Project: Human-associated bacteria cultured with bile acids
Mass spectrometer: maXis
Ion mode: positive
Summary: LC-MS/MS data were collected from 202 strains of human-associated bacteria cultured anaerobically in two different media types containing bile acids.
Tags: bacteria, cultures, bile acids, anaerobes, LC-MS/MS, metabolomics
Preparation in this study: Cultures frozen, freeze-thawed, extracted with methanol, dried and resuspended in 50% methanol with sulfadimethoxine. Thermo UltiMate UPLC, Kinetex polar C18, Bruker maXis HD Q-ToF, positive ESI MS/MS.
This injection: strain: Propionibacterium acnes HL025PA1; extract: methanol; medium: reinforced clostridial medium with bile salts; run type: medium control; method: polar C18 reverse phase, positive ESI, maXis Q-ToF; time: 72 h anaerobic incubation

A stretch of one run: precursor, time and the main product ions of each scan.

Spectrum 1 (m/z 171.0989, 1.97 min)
[115.0379]=999 [142.0504]=225 [140.0328]=122 [87.9941]=102 [84.9374]=90 [98.9548]=78 [87.0795]=61 [126.0774]=58 [96.0628]=57 [86.0762]=56

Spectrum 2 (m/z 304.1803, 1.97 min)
[245.1175]=999 [217.1214]=348 [120.0636]=167 [129.0851]=165 [200.0948]=144 [98.0401]=124 [246.1207]=118 [175.0726]=89 [86.0397]=72 [145.0806]=70

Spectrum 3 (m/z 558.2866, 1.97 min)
[171.0625]=999 [188.0567]=852 [147.0602]=702 [430.2254]=640 [247.0993]=612 [130.0343]=576 [284.1501]=565 [129.0854]=478 [188.0933]=465 [260.1483]=320

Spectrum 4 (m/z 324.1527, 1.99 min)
[272.1277]=999 [129.0844]=405 [130.0509]=400 [84.0608]=343 [269.1472]=309 [283.0307]=306 [166.0465]=299 [152.0435]=253 [110.0509]=251 [213.1171]=251

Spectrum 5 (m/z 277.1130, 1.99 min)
[120.0642]=999 [84.0604]=351 [100.0029]=341 [146.0124]=313 [136.0607]=265 [110.0543]=248 [158.0129]=237 [86.0378]=155 [166.0696]=154 [129.0840]=137

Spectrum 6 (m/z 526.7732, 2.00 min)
[203.0914]=999 [223.1421]=505 [251.1401]=409 [341.2151]=348 [127.0690]=258 [240.1286]=194 [189.0737]=187 [525.2339]=183 [129.0882]=176 [494.2304]=174

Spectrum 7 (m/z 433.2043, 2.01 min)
[188.0573]=999 [146.0451]=337 [205.0833]=178 [189.0619]=158 [129.0871]=70 [86.0771]=69 [229.1422]=62 [247.0980]=58 [159.0749]=43 [110.0560]=40

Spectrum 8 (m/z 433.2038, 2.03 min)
[188.0574]=999 [146.0445]=204 [205.0840]=133 [189.0611]=120 [86.0769]=78 [118.0494]=35 [206.0870]=34 [144.0625]=31 [159.0762]=29 [110.0500]=26

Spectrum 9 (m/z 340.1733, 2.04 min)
[110.0538]=999 [120.0633]=627 [323.1380]=564 [266.1135]=466 [132.0655]=343 [127.0711]=283 [249.0833]=277 [147.0607]=272 [227.0918]=259 [175.1053]=251

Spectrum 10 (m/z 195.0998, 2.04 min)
[98.0414]=999 [135.0280]=476 [195.0997]=373 [107.0302]=312 [149.0931]=106 [84.0600]=101 [182.0723]=79 [182.0307]=64 [92.9960]=62 [98.9386]=60

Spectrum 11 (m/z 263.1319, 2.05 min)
[86.0765]=999 [167.0662]=461 [84.0598]=365 [129.0839]=335 [150.0426]=278 [84.0242]=255 [147.0935]=232 [195.0639]=227 [87.0802]=217 [146.0436]=138

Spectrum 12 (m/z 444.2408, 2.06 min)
[230.1011]=999 [147.0618]=790 [244.1182]=713 [86.0765]=495 [173.1134]=409 [213.0766]=234 [130.0334]=234 [231.1036]=201 [185.1512]=170 [245.1247]=121

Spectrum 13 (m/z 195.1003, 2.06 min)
[98.0414]=999 [195.1000]=734 [135.0284]=442 [107.0319]=230 [84.0617]=112 [154.0583]=87 [152.0693]=72 [174.9588]=64 [98.9353]=60 [134.0573]=57

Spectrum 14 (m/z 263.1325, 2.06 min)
[86.0765]=999 [195.0647]=186 [84.0612]=170 [133.0163]=149 [157.1178]=143 [83.0387]=132 [167.0665]=118 [87.0812]=105 [136.0613]=99 [120.0631]=92

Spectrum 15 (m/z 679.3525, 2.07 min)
[436.2278]=999 [244.1210]=715 [266.1125]=546 [110.0542]=527 [408.2310]=522 [679.3598]=522 [323.1403]=441 [305.1259]=367 [249.0905]=331 [437.2251]=281

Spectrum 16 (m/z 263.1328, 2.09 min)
[86.0767]=999 [84.0621]=188 [244.1578]=162 [133.0141]=119 [167.0666]=103 [150.0420]=89 [104.0324]=79 [87.0812]=75 [147.0982]=73 [129.0861]=69

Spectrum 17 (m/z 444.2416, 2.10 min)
[244.1188]=999 [147.0608]=615 [173.1149]=275 [230.1020]=224 [227.0908]=211 [130.0334]=209 [245.1224]=203 [86.0766]=201 [129.0862]=53 [84.0249]=47

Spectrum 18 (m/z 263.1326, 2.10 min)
[86.0762]=999 [195.0614]=126 [167.0645]=116 [120.0638]=88 [129.0851]=81 [150.0424]=78 [147.0986]=72 [82.0445]=71 [244.1488]=50 [188.0556]=50

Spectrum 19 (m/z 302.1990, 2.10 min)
[86.0768]=999 [120.0622]=279 [113.0543]=226 [110.0523]=172 [83.0394]=158 [181.0842]=153 [183.1031]=150 [84.0623]=118 [140.0639]=115 [189.1097]=115

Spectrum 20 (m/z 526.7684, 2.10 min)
[203.0898]=999 [223.1432]=372 [110.0534]=253 [341.2158]=234 [251.1382]=204 [171.0613]=198 [239.1473]=178 [185.0846]=164 [129.0860]=158 [224.1418]=136

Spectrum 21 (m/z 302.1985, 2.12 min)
[86.0766]=999 [129.0849]=335 [100.0578]=319 [113.0532]=298 [84.0625]=289 [110.0468]=280 [209.0856]=262 [87.0769]=260 [143.0633]=203 [127.0720]=152

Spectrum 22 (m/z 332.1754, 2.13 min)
[102.0364]=999 [86.0766]=836 [110.0536]=834 [173.0772]=622 [132.0842]=577 [136.0603]=525 [84.0605]=508 [159.0771]=320 [155.0661]=291 [187.1284]=230

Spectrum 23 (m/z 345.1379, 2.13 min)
[136.0604]=999 [86.0756]=367 [284.1269]=348 [130.0468]=323 [119.0321]=275 [173.1160]=189 [110.0530]=188 [129.0878]=174 [170.0470]=165 [84.0607]=155

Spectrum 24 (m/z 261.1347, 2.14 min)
[86.0768]=999 [84.0244]=476 [84.0609]=293 [110.0540]=178 [130.0680]=127 [130.0342]=94 [195.0616]=83 [115.0670]=78 [104.0343]=77 [120.0678]=57

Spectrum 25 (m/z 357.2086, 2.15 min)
[155.0666]=999 [86.0757]=385 [127.0701]=377 [143.1042]=319 [110.0544]=222 [84.0604]=176 [88.0205]=117 [210.1117]=115 [286.2007]=110 [225.0861]=100

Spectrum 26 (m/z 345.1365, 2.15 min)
[136.0605]=999 [130.0476]=254 [157.0826]=250 [84.0606]=245 [86.0764]=238 [284.1278]=233 [137.0631]=186 [155.0666]=183 [173.1116]=159 [110.0531]=139

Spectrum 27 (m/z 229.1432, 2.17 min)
[116.0531]=999 [86.0768]=552 [84.0239]=247 [118.0688]=67 [138.0774]=57 [128.9336]=33 [110.0527]=29 [156.0681]=28 [183.1037]=28 [84.0598]=27

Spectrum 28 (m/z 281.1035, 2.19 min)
[120.0630]=999 [158.0107]=459 [84.0604]=267 [130.0175]=172 [166.0722]=156 [121.0676]=128 [129.0849]=108 [91.0345]=94 [112.0041]=76 [110.0516]=73

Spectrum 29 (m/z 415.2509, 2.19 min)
[203.0896]=999 [86.0792]=258 [199.1664]=227 [257.1211]=202 [143.1011]=180 [228.1210]=180 [136.0581]=176 [84.0602]=169 [201.1143]=169 [129.0858]=162

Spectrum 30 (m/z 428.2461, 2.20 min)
[244.1195]=999 [147.0598]=492 [245.1179]=298 [227.0908]=290 [130.0335]=219 [157.1193]=200 [84.0252]=185 [86.0758]=169 [84.0603]=160 [114.0493]=160

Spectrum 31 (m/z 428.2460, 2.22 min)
[244.1182]=999 [147.0608]=508 [130.0329]=194 [86.0766]=190 [245.1213]=153 [227.0911]=150 [157.1174]=107 [114.0477]=88 [148.0645]=73 [110.0546]=71

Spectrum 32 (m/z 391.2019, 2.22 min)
[230.1281]=999 [307.1562]=315 [309.1726]=283 [212.1175]=261 [231.1303]=212 [355.1803]=187 [86.0757]=174 [164.0924]=169 [84.0239]=95 [231.1598]=86

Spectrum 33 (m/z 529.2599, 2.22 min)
[129.0856]=999 [187.0948]=851 [155.0675]=712 [203.0902]=710 [110.0525]=662 [244.1191]=537 [127.0706]=446 [86.0769]=414 [223.1403]=378 [285.1441]=353

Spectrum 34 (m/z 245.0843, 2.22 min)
[197.0803]=999 [84.0609]=265 [120.0639]=121 [110.0522]=113 [141.0491]=105 [198.0846]=95 [86.0769]=82 [169.0811]=72 [130.0710]=64 [144.0670]=58

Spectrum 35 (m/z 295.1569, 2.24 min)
[86.0764]=999 [120.0641]=252 [110.0529]=229 [84.0610]=173 [84.0241]=148 [129.0853]=105 [166.0733]=104 [115.0704]=82 [116.0600]=64 [182.0681]=63

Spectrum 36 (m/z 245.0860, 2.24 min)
[197.0801]=999 [84.0613]=387 [141.0512]=356 [84.0244]=199 [129.0865]=171 [120.0624]=154 [86.0778]=131 [169.0797]=122 [110.0542]=101 [217.1198]=100

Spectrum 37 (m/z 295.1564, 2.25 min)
[86.0771]=999 [120.0634]=568 [84.0595]=289 [110.0531]=250 [129.0857]=236 [84.0244]=213 [136.0613]=102 [166.0724]=100 [115.0721]=96 [93.0261]=94

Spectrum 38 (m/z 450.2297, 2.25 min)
[84.0603]=999 [450.2276]=841 [322.1626]=783 [405.2072]=701 [86.0396]=670 [129.0865]=650 [127.0693]=590 [84.0246]=359 [110.0532]=348 [136.0592]=314

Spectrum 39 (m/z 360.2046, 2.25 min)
[86.0765]=999 [84.0606]=661 [129.0859]=542 [110.0523]=500 [84.0242]=259 [199.1688]=259 [155.0651]=225 [175.1061]=215 [127.0687]=204 [269.1153]=203

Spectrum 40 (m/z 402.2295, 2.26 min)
[133.0456]=999 [129.0862]=874 [86.0769]=754 [84.0607]=563 [110.0533]=517 [171.0983]=368 [86.0404]=312 [155.0664]=291 [84.0246]=289 [143.1016]=270

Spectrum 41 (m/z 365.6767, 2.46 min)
[167.0672]=999 [86.0771]=843 [244.1546]=750 [84.0612]=459 [120.0629]=451 [129.0844]=324 [136.0592]=312 [157.1178]=281 [116.0537]=277 [110.0527]=257

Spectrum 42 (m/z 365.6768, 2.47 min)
[86.0762]=999 [120.0640]=891 [167.0672]=760 [129.0852]=637 [136.0605]=599 [244.1552]=556 [84.0604]=391 [217.1212]=372 [110.0522]=367 [221.1169]=315

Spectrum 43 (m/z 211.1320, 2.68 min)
[154.0591]=999 [211.1331]=757 [138.1125]=742 [98.0411]=542 [86.0768]=444 [114.0741]=370 [183.1354]=351 [155.1376]=179 [155.0629]=130 [153.0513]=89

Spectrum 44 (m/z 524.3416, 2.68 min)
[169.1197]=999 [197.1159]=893 [185.1513]=287 [213.1476]=259 [116.0532]=248 [86.0772]=225 [310.2052]=168 [312.1835]=129 [170.1231]=127 [120.0630]=119

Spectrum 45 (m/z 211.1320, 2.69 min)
[154.0590]=999 [211.1328]=840 [86.0767]=811 [98.0405]=719 [138.1117]=659 [183.1371]=466 [114.0739]=398 [155.1404]=171 [155.0635]=110 [153.0510]=102

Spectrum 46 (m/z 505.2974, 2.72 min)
[229.1443]=999 [136.0599]=409 [230.1025]=183 [249.1491]=182 [230.1465]=167 [86.0766]=143 [226.1083]=101 [468.2451]=82 [183.1370]=68 [325.1793]=51

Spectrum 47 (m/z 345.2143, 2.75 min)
[251.1402]=999 [223.1436]=839 [110.0530]=757 [116.0529]=367 [229.1434]=326 [86.0767]=210 [178.1214]=136 [234.1158]=130 [183.1348]=122 [279.1344]=109

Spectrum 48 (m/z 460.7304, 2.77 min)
[118.0694]=999 [297.1361]=885 [86.0770]=872 [120.0632]=842 [249.1127]=831 [245.1146]=811 [279.1236]=794 [110.0536]=703 [315.1479]=644 [223.1409]=601

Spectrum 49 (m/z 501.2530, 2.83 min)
[230.1021]=999 [337.2165]=344 [213.0752]=299 [86.0771]=292 [183.1372]=260 [229.1467]=209 [365.2099]=196 [173.1145]=188 [261.1149]=177 [155.0661]=168

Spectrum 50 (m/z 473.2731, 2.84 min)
[229.1431]=999 [217.1219]=373 [120.0644]=184 [86.0760]=147 [230.1493]=123 [183.1358]=122 [218.1250]=94 [245.1180]=85 [263.1291]=45 [360.1843]=44

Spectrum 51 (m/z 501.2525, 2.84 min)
[230.1025]=999 [337.2174]=263 [173.1152]=256 [215.1265]=234 [155.0670]=190 [252.1291]=154 [213.0768]=148 [261.1144]=143 [86.0765]=123 [136.0577]=106

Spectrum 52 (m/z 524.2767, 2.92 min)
[425.2036]=999 [171.1352]=705 [425.7078]=589 [376.6787]=546 [377.1792]=272 [199.1330]=269 [508.2388]=127 [426.2102]=119 [172.1380]=82 [377.6802]=76

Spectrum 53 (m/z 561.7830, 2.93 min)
[136.0597]=999 [217.1222]=678 [235.1338]=629 [430.7151]=285 [263.1289]=263 [245.1195]=220 [230.1019]=182 [431.2127]=119 [120.0655]=112 [218.1244]=110

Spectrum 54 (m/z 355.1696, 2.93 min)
[346.6705]=999 [171.1353]=959 [318.1042]=750 [347.1678]=722 [132.0851]=321 [311.1268]=311 [264.0547]=309 [320.1327]=286 [297.1332]=258 [345.6697]=251

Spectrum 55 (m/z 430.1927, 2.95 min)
[380.6574]=999 [430.1929]=645 [381.1581]=642 [310.1514]=551 [316.1321]=359 [330.1355]=173 [270.1213]=161 [188.0572]=136 [84.0249]=128 [381.6555]=123

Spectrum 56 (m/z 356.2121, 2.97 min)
[86.0770]=999 [197.1146]=620 [172.0986]=402 [129.0495]=336 [182.0836]=294 [132.0863]=246 [301.1458]=193 [151.0134]=191 [111.0832]=178 [183.1007]=168

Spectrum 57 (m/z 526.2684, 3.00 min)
[229.1441]=999 [425.2075]=310 [155.0656]=303 [171.1352]=246 [399.1978]=178 [383.2231]=173 [120.0643]=170 [230.1461]=160 [343.1603]=138 [342.1800]=128

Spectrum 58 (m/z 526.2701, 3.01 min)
[229.1439]=999 [371.1537]=285 [399.1983]=228 [217.1217]=218 [155.0660]=211 [343.1606]=185 [127.0715]=135 [171.1357]=134 [341.1471]=134 [313.1501]=130

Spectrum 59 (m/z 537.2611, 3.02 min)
[495.2387]=999 [313.1474]=820 [361.1757]=641 [120.0644]=583 [86.0766]=537 [127.0223]=491 [136.0619]=479 [495.7381]=470 [479.2501]=450 [121.0685]=416

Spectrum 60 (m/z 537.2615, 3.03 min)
[313.1442]=999 [495.2414]=901 [129.0867]=564 [86.0782]=539 [215.1285]=460 [216.1076]=419 [229.1403]=407 [263.1335]=391 [362.1739]=340 [136.0574]=325

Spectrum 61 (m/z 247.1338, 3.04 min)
[120.0644]=999 [174.1142]=379 [113.0169]=207 [84.0265]=113 [105.0511]=113 [197.1180]=108 [219.1358]=95 [247.1373]=89 [117.0514]=61 [103.0350]=58

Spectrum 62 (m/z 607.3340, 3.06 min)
[230.1028]=999 [365.2116]=304 [337.2180]=237 [213.1475]=161 [136.0607]=144 [185.1531]=123 [183.1371]=117 [252.1226]=96 [213.0799]=91 [120.0627]=88

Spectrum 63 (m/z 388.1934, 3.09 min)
[171.1334]=999 [368.6625]=708 [369.1624]=329 [384.6580]=321 [311.1346]=269 [360.6611]=246 [120.0686]=243 [197.1140]=237 [345.6573]=220 [361.6554]=196

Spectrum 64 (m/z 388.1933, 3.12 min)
[171.1334]=999 [361.6557]=469 [297.1352]=458 [369.1629]=339 [384.6599]=335 [368.6638]=326 [320.1368]=324 [369.6661]=313 [84.0243]=292 [346.6639]=254

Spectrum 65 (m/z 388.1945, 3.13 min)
[171.1357]=999 [297.1357]=588 [368.6627]=490 [320.1417]=476 [120.0640]=350 [361.6581]=350 [369.1634]=317 [300.0899]=292 [384.6605]=265 [385.1634]=244

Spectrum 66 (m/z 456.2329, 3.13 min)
[136.0592]=999 [235.1340]=323 [405.2054]=142 [86.0754]=89 [229.1453]=77 [325.1613]=76 [217.1225]=76 [137.0648]=66 [383.2261]=62 [439.1910]=57

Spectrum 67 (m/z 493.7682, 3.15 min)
[116.0526]=999 [337.2162]=764 [136.0603]=669 [399.1999]=392 [365.2188]=325 [480.2924]=306 [155.0678]=286 [235.1344]=238 [240.1584]=179 [229.1409]=157

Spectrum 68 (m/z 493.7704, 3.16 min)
[136.0611]=999 [155.0669]=811 [337.2124]=673 [365.2124]=605 [116.0531]=574 [217.1189]=506 [399.1976]=497 [235.1280]=434 [338.2273]=415 [245.1171]=390

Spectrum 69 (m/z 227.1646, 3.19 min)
[86.0773]=999 [154.1438]=537 [114.0743]=287 [98.0792]=148 [155.1482]=101 [130.9200]=97 [199.1686]=87 [136.9784]=59 [81.0515]=57 [115.0774]=57

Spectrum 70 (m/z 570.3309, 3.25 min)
[120.0629]=999 [229.1466]=514 [171.1344]=402 [198.0710]=344 [86.0411]=341 [129.0860]=320 [110.0550]=290 [245.1182]=274 [86.0771]=266 [200.0971]=253

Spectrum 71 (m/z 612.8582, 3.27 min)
[199.1320]=999 [245.1051]=973 [344.1714]=614 [583.3231]=495 [171.1356]=433 [455.2617]=428 [199.0930]=338 [584.3267]=328 [342.1759]=305 [189.0737]=277

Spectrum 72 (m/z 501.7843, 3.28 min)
[229.1436]=999 [136.0597]=368 [245.1190]=353 [383.2245]=338 [185.1517]=322 [217.1226]=314 [155.0660]=251 [86.0763]=229 [183.1363]=202 [399.2015]=183

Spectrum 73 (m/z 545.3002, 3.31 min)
[229.1425]=999 [383.2247]=930 [173.1163]=873 [201.1108]=803 [245.1203]=361 [300.1880]=353 [384.2330]=290 [120.0642]=246 [202.1109]=228 [233.1188]=201

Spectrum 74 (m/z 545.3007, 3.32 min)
[229.1439]=999 [173.1140]=846 [201.1118]=567 [286.1667]=513 [116.0547]=481 [383.2240]=468 [300.1867]=427 [86.0766]=224 [136.0582]=221 [454.2600]=178

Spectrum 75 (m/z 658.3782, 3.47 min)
[245.1035]=999 [583.3186]=345 [120.0631]=334 [169.1179]=331 [86.0778]=329 [217.1210]=318 [342.1823]=293 [199.1020]=274 [455.2567]=255 [82.9269]=250

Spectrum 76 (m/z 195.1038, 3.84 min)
[135.0286]=999 [107.0309]=635 [136.0298]=243 [156.0178]=94 [106.0197]=92 [142.0276]=84 [169.0545]=84 [155.0664]=82 [108.0344]=78 [140.9342]=74

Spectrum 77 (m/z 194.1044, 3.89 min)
[107.0316]=999 [135.0286]=819 [136.0313]=207 [154.0592]=173 [152.8919]=125 [168.8796]=86 [130.8701]=74 [105.0519]=62 [181.9161]=60 [98.9671]=55

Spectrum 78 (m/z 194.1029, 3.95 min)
[135.0276]=999 [107.0316]=581 [136.9025]=104 [140.9364]=88 [182.9115]=88 [99.0720]=83 [122.0366]=69 [133.0327]=65 [136.0326]=63 [98.9556]=60

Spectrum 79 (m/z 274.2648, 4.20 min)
[274.2645]=999 [256.2539]=349 [88.0553]=269 [106.0681]=183 [102.0722]=75 [230.2362]=74 [212.8836]=51 [257.2558]=47 [84.9392]=44 [152.9295]=42

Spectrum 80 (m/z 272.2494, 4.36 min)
[254.2383]=999 [88.0567]=331 [100.0553]=216 [86.0407]=164 [256.2480]=110 [84.9423]=107 [106.0667]=91 [255.2471]=90 [180.0308]=75 [85.0840]=73

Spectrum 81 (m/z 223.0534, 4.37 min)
[190.9894]=999 [207.0202]=802 [209.0032]=477 [118.9809]=354 [192.9838]=335 [149.0735]=285 [97.9804]=276 [208.0255]=261 [158.9260]=202 [216.9691]=187

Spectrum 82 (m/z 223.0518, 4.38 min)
[207.0228]=999 [208.9992]=640 [190.9875]=376 [191.9877]=251 [210.0021]=206 [102.9273]=142 [178.1113]=127 [92.9312]=125 [121.0124]=114 [91.0378]=107

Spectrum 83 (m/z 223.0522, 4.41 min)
[207.0181]=999 [208.9993]=999 [132.9974]=341 [151.0114]=294 [190.9875]=282 [168.0452]=276 [134.9213]=247 [209.9978]=241 [97.9721]=235 [208.0454]=235

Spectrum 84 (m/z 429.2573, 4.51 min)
[429.2544]=999 [284.8799]=148 [411.2494]=140 [138.0784]=122 [189.1012]=122 [197.0618]=122 [158.9545]=109 [250.1616]=101 [291.0388]=93 [234.9061]=87

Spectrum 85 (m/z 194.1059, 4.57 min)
[135.0286]=999 [107.0309]=168 [136.0355]=146 [98.0363]=65 [161.0666]=59 [106.9307]=55 [123.0728]=53 [152.0242]=49 [151.1028]=44 [162.8982]=42

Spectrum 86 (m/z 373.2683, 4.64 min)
[355.2564]=999 [239.1718]=329 [213.1515]=303 [245.1432]=301 [356.2560]=301 [159.0995]=273 [147.1046]=247 [173.1172]=196 [135.1000]=191 [107.0687]=184

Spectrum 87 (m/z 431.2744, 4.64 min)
[431.2735]=999 [429.2576]=145 [340.8994]=107 [385.0038]=90 [199.0533]=88 [178.9532]=86 [324.8674]=86 [378.1686]=86 [86.0737]=83 [368.7953]=77

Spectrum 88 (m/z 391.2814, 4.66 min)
[355.2561]=999 [356.2640]=491 [105.0509]=221 [227.1672]=211 [157.0851]=196 [145.0840]=191 [213.1554]=166 [199.1399]=157 [261.1757]=156 [193.1095]=149

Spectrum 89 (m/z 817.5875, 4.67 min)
[355.2573]=999 [373.2686]=588 [356.2607]=266 [374.2717]=151 [337.2461]=42 [357.2626]=38 [245.1442]=25 [375.2754]=24

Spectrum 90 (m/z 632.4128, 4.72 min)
[355.2566]=999 [356.2594]=255 [465.2478]=252 [447.2382]=219 [373.2679]=202 [431.2719]=148 [466.2534]=81 [374.2712]=63 [448.2399]=47 [483.2598]=41

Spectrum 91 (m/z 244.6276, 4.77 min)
[224.1126]=999 [233.1188]=515 [206.1019]=431 [215.1087]=365 [170.0650]=289 [107.0676]=249 [197.0943]=190 [190.0805]=184 [81.0494]=181 [183.0710]=142

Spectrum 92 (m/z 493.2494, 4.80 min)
[447.2373]=999 [431.2707]=997 [465.2491]=939 [448.2413]=274 [483.2620]=241 [466.2537]=227 [393.1966]=172 [429.2332]=166 [432.2749]=150 [449.2375]=140

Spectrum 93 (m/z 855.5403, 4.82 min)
[855.5381]=999 [465.2484]=590 [447.2384]=442 [466.2529]=231 [483.2662]=179 [448.2414]=154 [453.2624]=119 [449.2431]=87 [454.2672]=86 [110.0555]=72

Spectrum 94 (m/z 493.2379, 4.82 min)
[465.2496]=999 [447.2386]=643 [429.2299]=468 [466.2490]=450 [431.2722]=399 [483.2600]=271 [448.2398]=259 [432.2759]=210 [456.2429]=159 [467.2542]=157

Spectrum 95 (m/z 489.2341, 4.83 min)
[447.2342]=999 [465.2454]=726 [80.9278]=449 [431.2683]=445 [429.2264]=433 [448.2428]=405 [453.2519]=233 [466.2533]=218 [109.0846]=174 [483.2666]=172

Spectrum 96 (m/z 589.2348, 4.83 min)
[453.2554]=999 [454.2587]=281 [465.2458]=268 [355.2598]=262 [447.2373]=232 [521.2361]=224 [357.4359]=166 [399.1897]=156 [431.2716]=153 [301.1313]=150

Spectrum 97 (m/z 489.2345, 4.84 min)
[465.2442]=999 [447.2373]=976 [453.2535]=877 [431.2724]=447 [80.9269]=310 [220.9183]=303 [411.2290]=295 [454.2498]=204 [483.2564]=192 [133.0858]=177

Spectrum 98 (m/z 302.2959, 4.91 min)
[302.2960]=999 [109.0826]=138 [284.2860]=123 [146.9270]=118 [198.9026]=90 [106.0686]=88 [259.9676]=80 [218.8985]=78 [105.0566]=77 [153.0094]=77

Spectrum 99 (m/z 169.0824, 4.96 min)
[84.9399]=999 [102.9518]=113 [120.0707]=112 [133.0106]=90 [85.0199]=61 [123.0798]=61 [107.0426]=60 [98.0389]=55 [110.0416]=49 [88.8861]=47

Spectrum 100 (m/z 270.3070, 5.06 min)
[270.3089]=999 [186.2087]=429 [84.9395]=197 [102.1080]=131 [104.9740]=97 [194.1565]=97 [158.1785]=89 [233.0350]=81 [97.0872]=75 [209.0646]=75

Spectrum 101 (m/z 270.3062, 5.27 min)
[270.3061]=999 [186.2077]=422 [102.1101]=51 [187.2104]=50 [184.1917]=40 [85.0796]=20 [103.1117]=17 [254.2503]=13 [267.1223]=11 [132.9149]=11

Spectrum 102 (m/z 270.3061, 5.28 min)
[270.3061]=999 [186.2083]=273 [100.0924]=32 [184.1935]=28 [102.1099]=27 [187.2094]=24 [85.0841]=23 [268.2671]=9 [132.9286]=9 [187.1159]=9

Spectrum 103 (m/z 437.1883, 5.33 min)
[437.1908]=999 [136.9043]=177 [293.1269]=175 [232.0626]=116 [171.0987]=108 [287.1771]=108 [161.1236]=103 [279.8523]=101 [289.9374]=96 [251.1733]=93

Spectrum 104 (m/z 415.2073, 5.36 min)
[119.0685]=999 [107.0676]=132 [135.0643]=131 [120.0727]=117 [91.0348]=110 [111.0267]=52 [83.0268]=43 [117.0546]=40 [277.1093]=37 [158.8938]=31

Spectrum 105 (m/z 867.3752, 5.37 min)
[453.1617]=999 [454.1656]=189 [455.1653]=154 [437.1910]=77 [226.9420]=35 [177.0370]=33 [456.1712]=33 [527.7873]=29 [90.9549]=27 [230.1072]=25

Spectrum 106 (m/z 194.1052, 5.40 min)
[135.0278]=999 [107.0307]=537 [121.0110]=194 [194.1067]=148 [108.0346]=144 [136.0263]=126 [132.8913]=95 [87.9913]=81 [95.0321]=77 [81.0114]=73

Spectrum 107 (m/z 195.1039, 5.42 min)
[135.0284]=999 [107.0309]=557 [136.0323]=183 [91.0350]=83 [153.0546]=82 [95.0337]=73 [166.0682]=65 [154.0576]=64 [156.9464]=54 [136.0694]=51

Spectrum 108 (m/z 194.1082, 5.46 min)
[135.0283]=999 [107.0310]=461 [139.0389]=96 [122.0173]=87 [77.0182]=79 [85.9237]=71 [149.0408]=71 [114.8973]=58 [164.0486]=56 [126.9549]=52

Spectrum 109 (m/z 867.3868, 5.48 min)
[453.1641]=999 [437.1894]=174 [332.9219]=161 [541.8260]=147 [667.1647]=142 [787.3710]=142 [744.5567]=131 [298.9952]=122 [455.1878]=122 [149.0003]=120

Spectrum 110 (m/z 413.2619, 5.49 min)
[119.0691]=999 [413.2608]=397 [135.0651]=193 [188.9245]=111 [107.0672]=98 [76.9099]=95 [136.9036]=72 [148.1093]=69 [220.8653]=64 [206.1033]=60

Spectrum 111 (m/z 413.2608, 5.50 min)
[119.0682]=999 [413.2619]=696 [107.0673]=265 [90.9586]=237 [140.9421]=100 [288.8737]=100 [91.0380]=94 [75.0232]=89 [109.0834]=89 [229.1820]=87

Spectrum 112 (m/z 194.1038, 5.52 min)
[135.0288]=999 [107.0318]=417 [194.1024]=158 [108.0351]=129 [117.0178]=116 [161.0555]=96 [153.1205]=89 [96.0706]=87 [159.9548]=76 [109.0601]=69

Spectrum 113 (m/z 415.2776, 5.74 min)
[415.2768]=999 [357.2689]=122 [215.1668]=49 [261.1797]=42 [120.0734]=34 [358.2740]=33 [109.0828]=25 [249.1735]=24 [149.1207]=23 [270.0873]=21

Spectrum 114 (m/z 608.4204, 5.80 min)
[357.2727]=999 [358.2761]=326 [449.2551]=293 [431.2433]=137 [467.2646]=132 [450.2586]=105 [412.2694]=60 [403.2674]=57 [432.2428]=56 [339.2610]=45

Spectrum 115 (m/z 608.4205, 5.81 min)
[357.2725]=999 [358.2775]=256 [449.2527]=193 [467.2679]=130 [431.2454]=115 [450.2584]=68 [468.2718]=66 [403.2647]=65 [359.2767]=51 [339.2651]=48

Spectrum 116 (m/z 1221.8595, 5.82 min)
[829.5602]=999 [437.2598]=520 [830.5634]=476 [438.2636]=164 [825.5478]=132 [824.5497]=127 [831.5638]=125 [826.5535]=55 [832.5692]=45 [823.5461]=35

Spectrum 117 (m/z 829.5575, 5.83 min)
[437.2597]=999 [437.1894]=466 [829.5555]=328 [438.2645]=237 [415.2793]=105 [438.1949]=95 [439.2628]=58 [757.5176]=47 [416.2751]=45 [455.2697]=38

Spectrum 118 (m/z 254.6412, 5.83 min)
[234.1274]=999 [225.1244]=836 [95.0650]=490 [93.0508]=401 [171.0727]=401 [107.0680]=386 [198.0998]=353 [81.0502]=287 [170.0654]=278 [83.0649]=256
